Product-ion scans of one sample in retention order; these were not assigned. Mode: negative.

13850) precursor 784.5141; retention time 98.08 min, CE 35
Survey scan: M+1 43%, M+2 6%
[748.474 [1130] 716.557 [428] 697.507 [9999] 454.263 [7275] 435.373 [313] 419.281 [514] 417.339 [1005] 279.342 [321]]

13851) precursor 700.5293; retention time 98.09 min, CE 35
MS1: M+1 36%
[436.410 [2252] 418.493 [502] 281.266 [9999] 279.276 [351] 255.175 [315]]

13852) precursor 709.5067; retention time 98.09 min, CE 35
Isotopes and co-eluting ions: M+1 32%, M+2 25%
[659.574 [9999]]

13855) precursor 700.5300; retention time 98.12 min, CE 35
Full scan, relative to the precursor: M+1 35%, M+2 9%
[436.407 [2137] 418.504 [619] 281.279 [9999] 279.314 [358]]

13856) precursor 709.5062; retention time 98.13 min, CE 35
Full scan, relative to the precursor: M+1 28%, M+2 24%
[659.540 [9999]]

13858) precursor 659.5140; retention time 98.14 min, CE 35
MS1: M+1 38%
[643.619 [2715] 641.488 [2077] 624.619 [1379] 617.583 [509] 597.283 [1592] 590.633 [520] 588.519 [7280] 570.581 [3476] 536.400 [893] 431.464 [583] 421.488 [9999] 395.286 [615] 391.441 [682] 326.307 [504]]

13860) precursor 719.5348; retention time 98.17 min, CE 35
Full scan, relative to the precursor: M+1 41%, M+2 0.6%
[661.623 [5497] 660.537 [9999]]

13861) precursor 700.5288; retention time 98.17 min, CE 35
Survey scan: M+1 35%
[436.407 [2109] 418.396 [851] 281.303 [9999] 280.699 [536] 279.246 [485]]

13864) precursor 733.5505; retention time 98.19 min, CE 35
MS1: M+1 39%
[673.563 [9999] 479.407 [411]]

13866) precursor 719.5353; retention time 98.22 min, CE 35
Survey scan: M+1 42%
[661.606 [8105] 660.666 [9999] 660.040 [2037]]

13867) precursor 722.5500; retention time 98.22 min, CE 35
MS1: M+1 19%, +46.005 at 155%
[662.674 [2849] 661.613 [9999] 660.401 [333]]

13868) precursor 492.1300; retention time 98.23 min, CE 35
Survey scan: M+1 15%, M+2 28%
[456.225 [9999] 455.344 [2956] 454.214 [5546] 295.341 [305]]

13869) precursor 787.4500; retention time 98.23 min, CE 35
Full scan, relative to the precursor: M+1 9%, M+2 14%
[751.489 [620] 750.484 [918] 749.540 [682] 748.498 [383] 699.404 [1576] 457.245 [3532] 456.246 [9999] 455.351 [2107] 454.194 [999]]

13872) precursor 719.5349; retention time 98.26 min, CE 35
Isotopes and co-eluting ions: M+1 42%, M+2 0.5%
[659.579 [9999]]

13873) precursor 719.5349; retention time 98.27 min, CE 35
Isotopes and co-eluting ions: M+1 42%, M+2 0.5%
[661.644 [7006] 660.647 [9999] 659.876 [1266]]

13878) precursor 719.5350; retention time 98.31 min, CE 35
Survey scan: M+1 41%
[659.592 [9999]]

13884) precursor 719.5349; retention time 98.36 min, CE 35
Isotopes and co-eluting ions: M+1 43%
[659.573 [9999]]

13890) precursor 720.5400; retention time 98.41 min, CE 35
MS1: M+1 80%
[660.591 [1356] 659.602 [9999]]

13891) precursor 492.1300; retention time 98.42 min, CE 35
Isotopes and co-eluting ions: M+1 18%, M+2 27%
[456.210 [9999] 455.230 [2510] 454.235 [4733]]

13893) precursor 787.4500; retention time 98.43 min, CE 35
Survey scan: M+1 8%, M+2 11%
[751.609 [1000] 750.531 [1069] 749.539 [579] 748.423 [511] 699.490 [399] 457.273 [2873] 456.247 [9999] 455.352 [1889] 454.267 [1185]]

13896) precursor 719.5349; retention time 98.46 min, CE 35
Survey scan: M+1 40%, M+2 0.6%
[660.625 [849] 659.595 [9999]]

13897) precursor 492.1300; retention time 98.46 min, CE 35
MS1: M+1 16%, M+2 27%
[456.262 [9999] 455.406 [3159] 454.198 [4526]]

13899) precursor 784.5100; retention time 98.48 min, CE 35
[748.678 [1522] 748.047 [448] 716.543 [309] 697.487 [4482] 454.219 [9999] 439.344 [393] 419.369 [326] 417.346 [437]]

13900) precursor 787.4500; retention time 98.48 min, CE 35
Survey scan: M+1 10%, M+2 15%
[751.587 [657] 750.530 [1183] 749.580 [406] 748.477 [523] 699.418 [627] 457.261 [2323] 456.225 [9999] 455.376 [1673] 454.262 [1329]]

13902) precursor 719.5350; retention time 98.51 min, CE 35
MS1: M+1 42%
[660.663 [1219] 659.572 [9999]]

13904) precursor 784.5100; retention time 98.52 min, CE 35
[748.479 [1972] 697.359 [4345] 454.198 [9999] 439.362 [410] 417.333 [442]]

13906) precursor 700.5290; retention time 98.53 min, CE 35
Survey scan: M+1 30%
[436.420 [2137] 418.415 [627] 281.258 [9999] 279.201 [507]]

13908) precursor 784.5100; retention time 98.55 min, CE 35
[748.640 [1561] 697.469 [2252] 454.186 [9999] 439.339 [303] 417.302 [340]]

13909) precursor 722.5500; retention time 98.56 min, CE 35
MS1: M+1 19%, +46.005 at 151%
[662.669 [3383] 661.591 [9999]]

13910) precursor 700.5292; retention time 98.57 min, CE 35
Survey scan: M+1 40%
[683.800 [338] 654.630 [323] 436.309 [2329] 418.027 [446] 281.333 [9999] 280.724 [1738] 279.241 [563] 255.167 [535]]

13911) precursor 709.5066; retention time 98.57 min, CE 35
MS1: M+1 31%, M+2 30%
[659.569 [9999] 649.594 [394]]

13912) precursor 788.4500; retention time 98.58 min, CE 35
[752.540 [1233] 751.496 [1983] 750.504 [1711] 749.534 [1169] 742.510 [361] 458.302 [6635] 457.209 [9999] 456.251 [9818] 455.532 [2683] 454.203 [393] 443.278 [439] 442.318 [445] 441.304 [336]]

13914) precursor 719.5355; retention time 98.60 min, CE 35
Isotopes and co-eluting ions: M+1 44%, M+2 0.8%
[661.616 [7792] 660.537 [9999]]

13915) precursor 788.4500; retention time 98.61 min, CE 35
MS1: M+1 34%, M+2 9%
[752.615 [457] 751.511 [1217] 750.611 [1992] 749.549 [1091] 700.552 [314] 458.297 [7245] 457.223 [9999] 456.255 [9804] 455.286 [1046] 454.344 [495] 442.197 [608]]

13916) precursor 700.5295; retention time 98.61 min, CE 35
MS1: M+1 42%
[685.588 [342] 436.415 [2395] 418.412 [457] 281.285 [9999] 255.236 [392]]

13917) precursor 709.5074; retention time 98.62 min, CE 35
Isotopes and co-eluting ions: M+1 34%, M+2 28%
[659.580 [9999]]

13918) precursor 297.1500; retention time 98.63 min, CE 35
[279.276 [2126] 253.221 [4357] 233.141 [524] 226.142 [411] 225.189 [494] 212.069 [400] 197.003 [617] 183.940 [1510] 182.970 [9999]]

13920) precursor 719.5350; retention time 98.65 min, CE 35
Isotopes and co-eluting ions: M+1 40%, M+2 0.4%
[661.623 [5956] 660.647 [9999] 659.715 [769]]

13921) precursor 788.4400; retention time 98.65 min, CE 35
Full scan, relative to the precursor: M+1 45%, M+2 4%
[752.560 [612] 751.556 [1645] 750.564 [2113] 749.640 [757] 742.362 [585] 458.177 [7714] 457.240 [9247] 456.188 [9999] 454.241 [694] 443.376 [355]]

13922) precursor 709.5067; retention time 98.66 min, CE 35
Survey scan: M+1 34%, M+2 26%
[659.559 [9999] 648.444 [336]]

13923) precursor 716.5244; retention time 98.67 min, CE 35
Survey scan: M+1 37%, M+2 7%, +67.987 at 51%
[699.245 [401] 682.564 [856] 480.301 [1305] 478.531 [303] 452.356 [2224] 282.262 [1299] 281.290 [9999] 256.308 [592] 255.264 [3659] 254.241 [1761] 253.198 [8896]]

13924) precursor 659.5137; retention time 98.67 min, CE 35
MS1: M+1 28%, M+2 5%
[641.756 [3049] 640.784 [2263] 635.775 [2499] 624.013 [4834] 622.221 [2715] 615.588 [1846] 612.901 [3335] 589.721 [1442] 588.458 [5205] 570.630 [3535] 547.370 [1758] 449.376 [2529] 421.335 [9999] 415.262 [3110]]

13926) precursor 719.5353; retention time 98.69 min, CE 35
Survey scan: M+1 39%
[661.627 [5942] 660.572 [9999]]

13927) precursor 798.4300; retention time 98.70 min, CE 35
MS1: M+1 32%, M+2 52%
[762.676 [2030] 762.003 [1671] 752.627 [1443] 751.488 [4626] 738.397 [1327] 729.803 [1105] 729.097 [568] 536.071 [465] 530.392 [644] 495.256 [517] 468.135 [9999] 467.068 [429] 454.301 [8305] 439.317 [936]]

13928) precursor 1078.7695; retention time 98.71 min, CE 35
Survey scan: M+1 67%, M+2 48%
[1062.445 [524] 1003.771 [312] 750.524 [9677] 749.512 [9999] 748.589 [2688] 735.468 [516] 497.315 [368]]

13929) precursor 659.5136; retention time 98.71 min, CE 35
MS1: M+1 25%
[642.349 [1025] 623.543 [4404] 615.546 [1166] 613.436 [2771] 607.258 [1018] 591.451 [1177] 588.674 [4987] 570.465 [1260] 449.458 [2563] 421.337 [9999] 409.166 [908] 244.075 [881] 241.279 [801] 223.276 [1104]]

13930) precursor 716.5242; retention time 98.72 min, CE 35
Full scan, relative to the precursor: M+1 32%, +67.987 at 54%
[682.399 [428] 481.373 [345] 480.412 [1496] 478.454 [620] 453.507 [400] 452.345 [1588] 284.258 [547] 282.232 [1313] 281.305 [9999] 256.309 [317] 255.252 [3203] 253.200 [9154]]

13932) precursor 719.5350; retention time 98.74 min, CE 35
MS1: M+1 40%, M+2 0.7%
[659.605 [9999]]

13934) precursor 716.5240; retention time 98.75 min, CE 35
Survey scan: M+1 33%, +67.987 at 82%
[699.643 [405] 698.360 [415] 671.768 [520] 663.652 [563] 480.414 [1918] 478.303 [705] 462.668 [411] 452.369 [2763] 283.355 [4328] 281.276 [9838] 255.198 [4516] 253.271 [9999]]

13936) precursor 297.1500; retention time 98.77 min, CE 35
[253.239 [3879] 233.227 [395] 226.156 [558] 225.209 [569] 197.053 [445] 184.038 [1273] 182.949 [9999]]

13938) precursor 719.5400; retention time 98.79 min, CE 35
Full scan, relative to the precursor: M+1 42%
[659.599 [9999]]

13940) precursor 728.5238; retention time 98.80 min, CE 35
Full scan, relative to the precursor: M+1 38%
[710.391 [640] 682.482 [1307] 466.451 [1344] 459.443 [417] 281.344 [1788] 279.309 [9999] 269.275 [2903] 267.277 [1909]]

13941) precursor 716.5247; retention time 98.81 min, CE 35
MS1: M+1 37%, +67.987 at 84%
[699.686 [345] 698.382 [497] 680.553 [580] 480.505 [1749] 461.795 [507] 452.336 [1836] 450.320 [423] 281.322 [9999] 255.312 [4702] 253.164 [8642]]

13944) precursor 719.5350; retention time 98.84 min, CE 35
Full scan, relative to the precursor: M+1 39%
[659.585 [9999]]

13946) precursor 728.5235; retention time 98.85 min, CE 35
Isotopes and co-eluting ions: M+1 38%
[466.394 [1848] 463.346 [352] 279.258 [9999] 269.301 [3137] 267.327 [1111]]

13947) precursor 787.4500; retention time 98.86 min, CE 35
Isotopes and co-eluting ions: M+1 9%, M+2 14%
[751.533 [908] 750.527 [1105] 749.604 [1268] 748.431 [680] 699.606 [1294] 698.954 [1268] 457.172 [3838] 456.255 [9999] 455.560 [2519] 454.174 [1345] 441.265 [347]]

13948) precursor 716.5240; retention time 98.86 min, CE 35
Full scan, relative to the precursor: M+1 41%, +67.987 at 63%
[697.997 [396] 480.348 [1418] 478.380 [374] 452.339 [942] 281.237 [9999] 279.246 [369] 255.208 [2700] 253.290 [5312]]

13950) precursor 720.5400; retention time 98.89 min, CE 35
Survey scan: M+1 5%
[660.659 [1378] 659.590 [9999]]

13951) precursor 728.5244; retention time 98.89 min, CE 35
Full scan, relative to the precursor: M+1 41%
[682.574 [1110] 466.392 [1240] 281.292 [1844] 279.263 [9999] 269.249 [3308] 267.333 [1103]]

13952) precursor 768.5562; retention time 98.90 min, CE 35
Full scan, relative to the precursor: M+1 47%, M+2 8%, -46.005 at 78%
[732.316 [454] 700.469 [1015] 603.815 [334] 521.422 [355] 515.315 [470] 480.445 [2610] 307.309 [2756] 305.360 [9999] 283.295 [3423]]

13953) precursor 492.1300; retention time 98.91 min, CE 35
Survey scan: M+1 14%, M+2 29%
[456.247 [9999] 455.440 [3840] 454.253 [4870]]

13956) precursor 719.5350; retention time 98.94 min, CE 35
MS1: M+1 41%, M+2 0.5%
[660.572 [1421] 659.612 [9999]]

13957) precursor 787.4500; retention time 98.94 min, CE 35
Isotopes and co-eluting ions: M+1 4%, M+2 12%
[751.610 [643] 750.539 [1128] 749.579 [573] 748.597 [509] 699.454 [716] 457.247 [3403] 456.269 [9999] 455.519 [2165] 454.211 [1167] 441.167 [423]]

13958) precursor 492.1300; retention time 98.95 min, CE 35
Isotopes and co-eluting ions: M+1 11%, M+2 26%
[456.224 [9999] 455.218 [1870] 454.234 [4692]]

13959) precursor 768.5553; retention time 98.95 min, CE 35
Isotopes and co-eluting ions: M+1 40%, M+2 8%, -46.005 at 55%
[707.932 [430] 700.725 [887] 515.391 [748] 480.296 [2119] 478.365 [322] 307.322 [2265] 305.285 [9999] 283.242 [3137]]

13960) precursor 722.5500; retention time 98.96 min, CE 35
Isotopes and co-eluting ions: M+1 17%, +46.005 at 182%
[662.611 [2922] 661.591 [9999]]

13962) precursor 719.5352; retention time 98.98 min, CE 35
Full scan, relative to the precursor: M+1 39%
[660.597 [1451] 659.574 [9999]]

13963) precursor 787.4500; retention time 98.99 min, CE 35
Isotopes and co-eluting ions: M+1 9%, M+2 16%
[751.604 [598] 750.567 [1105] 749.575 [597] 748.600 [388] 699.464 [485] 457.198 [2158] 456.235 [9999] 455.444 [1872] 454.201 [1031] 441.232 [447]]

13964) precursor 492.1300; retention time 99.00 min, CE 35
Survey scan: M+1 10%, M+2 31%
[456.195 [9999] 455.252 [2768] 454.236 [5146]]

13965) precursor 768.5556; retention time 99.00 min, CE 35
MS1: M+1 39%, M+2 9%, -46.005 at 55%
[700.524 [678] 480.403 [1510] 305.285 [9999] 283.257 [3366] 281.337 [1022]]

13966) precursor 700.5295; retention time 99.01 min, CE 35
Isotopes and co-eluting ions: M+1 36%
[436.411 [2016] 281.240 [9999] 279.265 [473] 255.319 [504]]

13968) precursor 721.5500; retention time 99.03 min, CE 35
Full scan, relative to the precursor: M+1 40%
[661.605 [7631] 660.529 [9999]]

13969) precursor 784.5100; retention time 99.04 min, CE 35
[748.625 [1872] 716.428 [583] 697.547 [9999] 696.884 [951] 454.168 [9023] 439.320 [337] 435.362 [548] 419.282 [421] 417.312 [1098] 415.375 [345] 281.328 [707]]

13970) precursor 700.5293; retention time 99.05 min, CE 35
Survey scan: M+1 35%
[683.589 [413] 436.377 [2007] 418.483 [364] 281.324 [9999] 255.294 [348]]

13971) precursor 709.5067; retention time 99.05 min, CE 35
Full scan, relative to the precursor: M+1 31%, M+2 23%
[659.579 [9999]]

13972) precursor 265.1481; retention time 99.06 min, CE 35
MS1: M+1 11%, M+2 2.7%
[96.879 [9999]]

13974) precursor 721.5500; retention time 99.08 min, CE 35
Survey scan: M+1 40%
[661.640 [8681] 660.665 [9999] 659.885 [1145]]

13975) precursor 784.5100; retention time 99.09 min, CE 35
[748.492 [1825] 697.522 [2406] 454.178 [9999]]

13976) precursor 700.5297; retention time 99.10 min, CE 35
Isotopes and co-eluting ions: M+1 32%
[683.664 [484] 664.307 [363] 436.328 [2361] 281.209 [9999] 255.190 [327]]

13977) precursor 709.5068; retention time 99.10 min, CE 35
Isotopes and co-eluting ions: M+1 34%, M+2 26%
[659.677 [9999]]

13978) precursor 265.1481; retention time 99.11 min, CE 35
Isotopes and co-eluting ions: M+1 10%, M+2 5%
[248.092 [2461] 247.222 [9999] 245.207 [2113] 229.846 [3916] 228.938 [3773] 226.788 [4017] 221.184 [2646] 219.141 [3609] 206.835 [9323] 182.967 [2158] 165.157 [2949] 140.892 [2117] 111.015 [1986] 97.940 [2512]]

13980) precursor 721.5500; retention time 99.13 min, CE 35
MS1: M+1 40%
[661.606 [8793] 660.538 [9999]]

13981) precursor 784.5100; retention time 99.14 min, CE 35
[748.614 [1717] 697.481 [3906] 454.216 [9999] 417.281 [472]]

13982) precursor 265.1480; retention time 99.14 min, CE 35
[247.132 [328] 96.862 [9999]]

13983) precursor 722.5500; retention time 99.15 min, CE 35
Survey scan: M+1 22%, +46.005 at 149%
[662.688 [5014] 661.582 [9999]]

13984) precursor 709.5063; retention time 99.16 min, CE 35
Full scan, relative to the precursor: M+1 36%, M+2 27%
[659.573 [9999]]

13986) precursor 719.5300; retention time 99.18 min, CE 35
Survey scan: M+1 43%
[659.607 [9999]]

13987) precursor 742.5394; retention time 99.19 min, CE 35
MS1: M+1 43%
[478.439 [857] 283.355 [972] 281.343 [9999] 279.260 [2370]]

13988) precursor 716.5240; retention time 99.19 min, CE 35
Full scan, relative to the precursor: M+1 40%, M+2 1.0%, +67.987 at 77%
[699.672 [1025] 680.467 [843] 663.608 [431] 480.299 [1792] 452.461 [1321] 283.330 [3957] 281.303 [9999] 253.195 [6557]]

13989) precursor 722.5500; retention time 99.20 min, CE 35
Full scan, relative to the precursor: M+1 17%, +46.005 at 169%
[662.598 [4541] 661.577 [9999]]

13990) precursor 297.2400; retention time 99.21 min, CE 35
[279.309 [2322] 253.257 [4682] 233.268 [447] 226.084 [391] 225.180 [617] 212.172 [307] 197.020 [415] 184.017 [1243] 182.988 [9999]]

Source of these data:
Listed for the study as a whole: food metagenome, blank sample
Acquired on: LTQ-FT (Thermo Fisher Scientific)
This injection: food: Cheeses (processed); organism: food metagenome
Project: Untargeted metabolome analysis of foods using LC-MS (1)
